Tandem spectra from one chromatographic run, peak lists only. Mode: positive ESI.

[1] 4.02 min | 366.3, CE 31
	264.2 9%
	292.2 5%
	293.3 7%
	305.2 5%
	320.3 100%
	321.3 22%
	322.3 7%

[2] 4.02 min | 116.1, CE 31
	70.1 100%
	84.1 8%

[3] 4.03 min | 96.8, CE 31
	55.1 90%
	67.3 4%
	68.0 5%
	69.2 100%
	79.1 44%
	97.2 36%

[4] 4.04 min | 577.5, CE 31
	221.2 21%
	229.7 22%
	243.0 15%
	251.6 29%
	265.0 11%
	273.6 33%
	295.5 18%
	317.6 12%
	339.6 10%
	515.6 10%
	524.8 22%
	546.9 32%
	560.1 100%
	560.8 38%

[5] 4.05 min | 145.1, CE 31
	85.1 100%
	86.1 6%
	99.1 4%
	103.2 5%
	127.1 53%

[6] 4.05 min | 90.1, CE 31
	61.3 18%
	62.1 41%
	72.1 100%
	73.1 7%

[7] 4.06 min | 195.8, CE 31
	133.2 3%
	134.2 6%
	135.2 5%
	137.1 6%
	149.1 2%
	150.1 3%
	151.1 4%
	154.1 9%
	163.2 25%
	164.1 100%
	168.1 3%
	177.1 12%
	178.1 13%
	179.1 3%

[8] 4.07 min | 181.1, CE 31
	132.1 3%
	133.2 65%
	134.1 100%
	135.1 25%
	149.0 17%
	160.9 3%
	162.0 4%
	163.1 5%

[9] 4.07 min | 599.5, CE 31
	221.0 18%
	229.6 19%
	243.1 10%
	251.7 23%
	265.0 12%
	273.5 23%
	295.6 21%
	309.2 9%
	317.5 11%
	493.4 9%
	546.9 26%
	568.9 25%
	581.6 16%
	582.4 100%

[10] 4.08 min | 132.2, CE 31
	86.2 100%

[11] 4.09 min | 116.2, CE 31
	70.1 100%
	84.1 7%

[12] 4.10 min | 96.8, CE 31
	55.1 57%
	56.3 6%
	57.3 7%
	67.3 33%
	68.1 7%
	69.2 100%
	79.1 79%
	87.5 16%
	96.9 11%

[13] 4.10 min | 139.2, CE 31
	69.1 100%
	81.1 2%
	83.1 11%
	93.2 2%
	95.1 7%
	97.1 5%
	107.0 7%
	121.1 41%
	139.1 5%

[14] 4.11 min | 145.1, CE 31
	85.1 100%
	86.1 6%
	99.1 4%
	103.2 5%
	127.1 54%

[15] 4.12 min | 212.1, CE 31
	119.1 4%
	149.1 6%
	151.1 7%
	160.1 4%
	165.1 4%
	166.1 5%
	167.2 3%
	169.2 3%
	179.1 4%
	180.1 3%
	183.2 5%
	193.1 23%
	194.3 15%
	195.1 100%

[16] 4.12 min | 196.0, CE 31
	134.2 100%
	135.1 38%
	136.1 5%
	164.0 8%

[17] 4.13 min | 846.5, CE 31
	537.9 54%
	636.8 95%
	637.6 35%
	770.0 38%
	771.1 39%
	778.2 39%
	790.1 35%
	790.9 36%
	795.0 51%
	796.1 56%
	801.6 47%
	828.1 65%
	829.3 100%
	834.0 77%

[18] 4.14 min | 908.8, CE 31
	537.9 24%
	538.7 8%
	541.5 5%
	579.3 9%
	636.8 19%
	693.7 8%
	707.2 21%
	708.3 7%
	723.7 8%
	738.6 52%
	795.2 27%
	834.9 59%
	840.6 100%
	841.8 7%

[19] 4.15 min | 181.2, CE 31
	132.3 3%
	133.2 58%
	134.1 100%
	135.1 25%
	136.2 2%
	149.0 10%
	161.0 2%
	162.0 4%
	163.1 3%

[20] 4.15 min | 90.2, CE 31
	58.2 3%
	60.7 6%
	61.9 51%
	72.1 100%
	73.1 6%
	90.2 2%

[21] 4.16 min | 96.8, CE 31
	55.0 71%
	68.6 83%
	69.2 86%
	79.1 100%
	81.0 32%

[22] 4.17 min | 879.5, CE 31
	411.2 29%
	670.4 57%
	827.2 31%
	835.0 58%
	848.4 27%
	852.1 45%
	853.5 26%
	855.5 33%
	860.4 35%
	861.4 57%
	862.2 57%
	863.8 100%
	865.6 25%
	868.6 27%

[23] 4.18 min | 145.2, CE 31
	85.1 100%
	86.2 6%
	99.1 5%
	103.1 5%
	127.1 57%

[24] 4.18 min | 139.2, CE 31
	69.1 100%
	81.1 3%
	83.1 15%
	93.1 4%
	95.1 12%
	97.1 8%
	107.1 20%
	111.1 5%
	121.1 94%
	122.2 3%
	125.1 3%
	139.1 10%

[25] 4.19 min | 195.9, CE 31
	134.2 6%
	135.1 5%
	137.1 5%
	138.2 2%
	149.1 2%
	150.1 3%
	151.1 3%
	153.1 2%
	154.2 7%
	163.9 100%
	167.1 2%
	177.1 9%
	178.1 9%
	179.2 3%

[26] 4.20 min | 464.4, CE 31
	335.1 2%
	452.9 100%

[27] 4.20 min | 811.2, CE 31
	494.9 16%
	594.3 6%
	643.2 4%
	644.1 4%
	681.0 8%
	721.6 3%
	730.6 4%
	739.6 5%
	745.6 100%
	779.2 8%
	795.5 11%
	797.5 9%
	799.7 5%
	801.7 4%

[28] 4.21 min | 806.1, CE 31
	512.3 4%
	555.3 3%
	574.9 3%
	578.0 12%
	579.0 4%
	631.3 16%
	634.5 14%
	707.3 5%
	724.6 15%
	744.7 4%
	752.5 5%
	756.0 6%
	762.3 100%
	764.0 4%

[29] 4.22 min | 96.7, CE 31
	55.1 87%
	69.2 100%
	78.1 4%
	79.2 53%
	81.3 5%

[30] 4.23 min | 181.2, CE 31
	132.3 5%
	133.2 62%
	134.1 100%
	135.1 25%
	136.2 2%
	149.0 17%
	161.1 3%
	162.0 4%
	163.1 4%

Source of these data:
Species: Rattus norvegicus
Instrument: Thermo Q Exactive Orbitrap
Study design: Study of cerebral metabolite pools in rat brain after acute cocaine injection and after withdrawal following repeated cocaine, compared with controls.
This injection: method: positive mode, reversed phase C18-PFP; material: brain tissue; chromatography: Reversed phase; ACE Excel 2 C18-PFP (100 x 2.1mm, 2um)
Study: Cocaine administration and withdrawal
